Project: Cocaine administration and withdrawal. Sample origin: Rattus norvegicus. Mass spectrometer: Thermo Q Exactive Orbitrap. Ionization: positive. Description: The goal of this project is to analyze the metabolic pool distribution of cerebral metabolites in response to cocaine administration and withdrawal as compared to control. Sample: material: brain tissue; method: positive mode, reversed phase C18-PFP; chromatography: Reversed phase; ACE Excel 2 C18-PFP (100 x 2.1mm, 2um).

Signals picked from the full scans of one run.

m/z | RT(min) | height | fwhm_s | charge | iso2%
125.2 | 3.71 | 3.1e4 | 67 | - | -
827.5 | 3.71 | 3.0e4 | 2 | - | -
798.6 | 3.71 | 2.7e4 | 2 | - | -
282.5 | 3.71 | 2.6e4 | 4 | - | -
805.6 | 3.71 | 2.5e4 | 6 | - | -
941.7 | 3.72 | 7.3e4 | 2 | 1 | -
998.2 | 3.72 | 4.4e4 | 4 | - | -
933.5 | 3.72 | 4.0e4 | 5 | - | -
392.0 | 3.72 | 3.3e4 | 3 | - | -
121.1 | 3.72 | 3.0e4 | 11 | - | -
970.9 | 3.72 | 2.8e4 | 6 | - | -
907.8 | 3.72 | 2.6e4 | 3 | - | -
416.1 | 3.73 | 9.2e4 | 3 | - | -
312.8 | 3.73 | 7.9e4 | 3 | 1 | -
476.1 | 3.73 | 7.6e4 | 3 | 1 | -
203.3 | 3.73 | 6.9e4 | 2 | - | -
363.2 | 3.73 | 6.2e4 | 2 | 1 | -
490.0 | 3.73 | 5.7e4 | 2 | - | -
321.0 | 3.73 | 4.9e4 | 2 | - | -
410.0 | 3.73 | 4.7e4 | 2 | 1 | -
408.2 | 3.73 | 4.2e4 | 2 | - | -
562.2 | 3.73 | 4.2e4 | 2 | 1 | -
321.8 | 3.73 | 4.2e4 | 2 | - | -
482.3 | 3.73 | 3.9e4 | 1 | 1 | -
290.0 | 3.73 | 3.9e4 | 3 | - | -
428.8 | 3.73 | 3.8e4 | 3 | - | -
387.0 | 3.73 | 3.7e4 | 3 | - | -
880.9 | 3.73 | 3.5e4 | 5 | - | -
467.4 | 3.73 | 3.5e4 | 1 | 1 | -
557.7 | 3.73 | 3.1e4 | 2 | - | -
834.6 | 3.73 | 3.1e4 | 6 | 1 | -
373.1 | 3.73 | 2.8e4 | 3 | - | -
429.9 | 3.73 | 1.2e5 | 2 | 1 | 28
401.2 | 3.73 | 9.1e4 | 2 | - | -
407.1 | 3.73 | 8.8e4 | 2 | - | -
394.2 | 3.73 | 8.5e4 | 2 | - | -
406.2 | 3.73 | 7.6e4 | 2 | - | -
424.0 | 3.73 | 6.9e4 | 3 | - | -
828.3 | 3.73 | 6.7e4 | 2 | 1 | -
400.0 | 3.73 | 6.6e4 | 2 | - | -
409.1 | 3.73 | 4.5e4 | 2 | - | -
425.7 | 3.73 | 4.3e4 | 2 | - | -
190.1 | 3.73 | 4.0e4 | 4 | - | -
882.7 | 3.73 | 3.4e4 | 5 | - | -
374.1 | 3.73 | 3.3e4 | 3 | - | -
863.2 | 3.73 | 3.3e4 | 3 | - | -
319.1 | 3.73 | 2.7e4 | 3 | - | -
282.0 | 3.73 | 2.7e4 | 5 | - | -
459.4 | 3.73 | 2.7e4 | 3 | - | -
359.2 | 3.74 | 6.8e4 | 3 | - | -
773.1 | 3.74 | 5.4e4 | 4 | 1 | -
831.8 | 3.74 | 4.4e4 | 3 | 1 | -
362.3 | 3.74 | 4.2e4 | 3 | - | -
957.3 | 3.74 | 3.1e4 | 4 | - | -
910.0 | 3.74 | 2.8e4 | 3 | - | -
926.8 | 3.74 | 2.7e4 | 3 | - | -
863.7 | 3.74 | 2.7e4 | 3 | - | -
377.1 | 3.75 | 1.1e5 | 2 | - | -
361.3 | 3.75 | 8.0e4 | 3 | - | -
345.2 | 3.75 | 6.4e4 | 2 | - | -
562.5 | 3.75 | 6.1e4 | 3 | 1 | -
360.2 | 3.75 | 5.7e4 | 3 | - | -
874.7 | 3.75 | 5.2e4 | 2 | - | -
276.2 | 3.75 | 4.1e4 | 2 | - | -
853.0 | 3.75 | 4.0e4 | 4 | 1 | -
346.2 | 3.75 | 3.9e4 | 2 | - | -
930.7 | 3.75 | 3.3e4 | 4 | 1 | -
383.4 | 3.75 | 3.0e4 | 2 | - | -
772.4 | 3.76 | 1.1e5 | 2 | 1 | -
676.0 | 3.76 | 7.6e4 | 3 | - | -
960.2 | 3.76 | 5.8e4 | 3 | - | -
376.1 | 3.76 | 5.7e4 | 3 | - | -
103.2 | 3.76 | 5.2e4 | 90 | - | -
955.2 | 3.76 | 4.2e4 | 3 | - | -
928.5 | 3.76 | 2.6e4 | 3 | - | -
966.8 | 3.76 | 2.6e4 | 4 | - | -
185.3 | 3.76 | 1.1e5 | 18 | - | -
942.0 | 3.76 | 4.2e4 | 3 | - | -
333.2 | 3.76 | 2.9e4 | 3 | - | -
852.3 | 3.77 | 1.0e5 | 5 | - | -
375.1 | 3.77 | 4.4e4 | 3 | - | -
873.9 | 3.77 | 3.7e4 | 5 | - | -
749.7 | 3.77 | 3.5e4 | 2 | - | -
250.1 | 3.77 | 3.4e4 | 2 | - | -
312.0 | 3.77 | 3.2e4 | 8 | - | -
233.2 | 3.77 | 2.6e4 | 11 | - | -
884.0 | 3.77 | 2.5e4 | 6 | - | -
438.2 | 3.78 | 4.0e4 | 2 | - | -
504.4 | 3.78 | 3.8e4 | 2 | - | -
585.0 | 3.78 | 2.8e4 | 4 | - | -
428.4 | 3.78 | 5.6e4 | 2 | 1 | -
584.4 | 3.78 | 4.4e4 | 4 | - | -
710.5 | 3.78 | 4.3e4 | 5 | - | -
436.8 | 3.79 | 1.0e5 | 2 | - | -
445.9 | 3.79 | 9.7e4 | 2 | - | -
447.9 | 3.79 | 5.6e4 | 2 | - | -
887.8 | 3.79 | 3.1e4 | 2 | - | -
313.1 | 3.80 | 7.7e4 | 2 | - | -
879.9 | 3.80 | 3.3e4 | 3 | - | -
924.1 | 3.80 | 3.1e4 | 2 | - | -
314.2 | 3.80 | 3.0e4 | 2 | - | -
236.2 | 3.80 | 2.5e4 | 32 | - | -
935.3 | 3.80 | 4.6e4 | 5 | 1 | -
999.4 | 3.80 | 3.1e4 | 2 | - | -
92.6 | 3.80 | 2.7e4 | 2 | - | -
890.8 | 3.81 | 5.7e4 | 3 | 1 | -
991.6 | 3.81 | 3.0e4 | 2 | - | -
891.1 | 3.82 | 7.1e4 | 4 | - | -
902.1 | 3.82 | 4.2e4 | 3 | - | -
490.2 | 3.82 | 3.3e4 | 2 | - | -
896.2 | 3.82 | 3.0e4 | 5 | - | -
987.3 | 3.82 | 3.0e4 | 4 | - | -
932.2 | 3.82 | 2.8e4 | 3 | - | -
271.2 | 3.82 | 2.7e4 | 4 | - | -
259.9 | 3.82 | 2.5e4 | 3 | - | -
744.2 | 3.82 | 8.3e4 | 4 | 1 | 18
931.6 | 3.82 | 5.9e4 | 3 | 1 | -
193.2 | 3.82 | 5.6e4 | 4 | - | -
606.4 | 3.82 | 5.1e4 | 4 | 1 | -
943.4 | 3.82 | 4.8e4 | 1 | 1 | -
896.7 | 3.82 | 4.4e4 | 3 | 1 | -
989.3 | 3.82 | 4.4e4 | 2 | 1 | -
489.3 | 3.82 | 3.3e4 | 2 | - | -
911.5 | 3.82 | 3.1e4 | 2 | - | -
941.2 | 3.82 | 2.9e4 | 5 | - | -
997.1 | 3.82 | 2.8e4 | 5 | 1 | -
909.0 | 3.82 | 2.6e4 | 7 | - | -
315.0 | 3.82 | 2.5e4 | 6 | - | -
468.0 | 3.83 | 1.1e5 | 3 | - | -
165.1 | 3.83 | 9.0e4 | 4 | - | -
964.6 | 3.83 | 5.7e4 | 3 | - | -
230.1 | 3.83 | 5.7e4 | 4 | - | -
228.0 | 3.83 | 5.4e4 | 3 | - | -
272.0 | 3.83 | 4.4e4 | 4 | - | -
229.2 | 3.83 | 3.3e4 | 4 | - | -
340.3 | 3.83 | 3.3e4 | 4 | - | -
963.8 | 3.83 | 3.2e4 | 3 | - | -
899.7 | 3.83 | 2.6e4 | 4 | - | -
458.9 | 3.84 | 1.1e5 | 2 | - | -
857.5 | 3.84 | 7.3e4 | 2 | - | -
455.4 | 3.84 | 7.0e4 | 2 | 1 | -
469.9 | 3.84 | 5.1e4 | 3 | - | -
450.3 | 3.84 | 4.9e4 | 2 | - | -
857.7 | 3.85 | 8.3e4 | 5 | - | -
779.7 | 3.85 | 7.7e4 | 3 | - | -
952.7 | 3.85 | 6.5e4 | 3 | - | -
351.1 | 3.85 | 6.4e4 | 2 | - | -
714.9 | 3.85 | 6.0e4 | 2 | - | -
316.1 | 3.85 | 4.6e4 | 2 | - | -
386.1 | 3.85 | 4.0e4 | 2 | - | -
741.6 | 3.85 | 2.5e4 | 3 | - | -
317.2 | 3.85 | 7.3e4 | 2 | - | -
927.1 | 3.85 | 2.6e4 | 5 | - | -
333.2 | 3.86 | 8.8e4 | 2 | - | -
206.1 | 3.86 | 7.8e4 | 3 | - | -
775.4 | 3.86 | 3.2e4 | 2 | - | -
189.1 | 3.87 | 5.5e4 | 2 | - | -
850.2 | 3.87 | 5.3e4 | 3 | - | -
157.2 | 3.87 | 5.0e4 | 3 | - | -
482.5 | 3.87 | 4.4e4 | 4 | - | -
725.0 | 3.87 | 3.2e4 | 4 | 1 | -
334.2 | 3.88 | 9.7e4 | 3 | - | -
352.1 | 3.88 | 9.7e4 | 2 | - | -
490.1 | 3.88 | 9.2e4 | 3 | - | -
472.3 | 3.88 | 6.3e4 | 2 | - | -
621.8 | 3.88 | 5.2e4 | 3 | - | -
481.6 | 3.88 | 4.7e4 | 2 | - | -
966.8 | 3.88 | 2.8e4 | 7 | - | -
619.7 | 3.89 | 1.1e5 | 4 | - | -
480.7 | 3.89 | 8.3e4 | 2 | - | -
325.3 | 3.89 | 7.6e4 | 3 | 1 | 22
402.1 | 3.89 | 7.5e4 | 2 | 1 | -
921.8 | 3.89 | 6.3e4 | 2 | - | -
410.2 | 3.89 | 6.0e4 | 2 | - | -
412.2 | 3.89 | 5.5e4 | 3 | - | -
920.5 | 3.89 | 5.3e4 | 3 | 1 | -
404.1 | 3.89 | 5.2e4 | 2 | - | -
631.2 | 3.89 | 5.1e4 | 3 | - | -
656.1 | 3.89 | 5.1e4 | 3 | - | -
922.4 | 3.89 | 4.9e4 | 2 | 1 | -
657.2 | 3.89 | 4.8e4 | 2 | 1 | -
650.6 | 3.89 | 4.1e4 | 4 | - | -
387.2 | 3.89 | 3.7e4 | 3 | - | -
960.1 | 3.89 | 3.3e4 | 6 | - | -
411.2 | 3.89 | 3.0e4 | 3 | - | -
405.1 | 3.89 | 3.0e4 | 2 | - | -
134.2 | 3.89 | 2.9e4 | 4 | - | -
634.0 | 3.89 | 2.8e4 | 4 | - | -
652.9 | 3.89 | 2.8e4 | 3 | - | -
965.8 | 3.89 | 2.8e4 | 6 | - | -
413.2 | 3.89 | 2.7e4 | 3 | - | -
415.1 | 3.89 | 2.7e4 | 3 | - | -
324.2 | 3.89 | 1.2e5 | 2 | - | -
625.1 | 3.89 | 1.1e5 | 2 | - | -
620.0 | 3.89 | 8.8e4 | 3 | - | -
401.1 | 3.89 | 7.7e4 | 2 | - | -
624.1 | 3.89 | 5.6e4 | 2 | - | -
619.2 | 3.89 | 4.6e4 | 3 | - | -
925.1 | 3.89 | 4.0e4 | 2 | - | -
631.9 | 3.89 | 3.5e4 | 3 | - | -
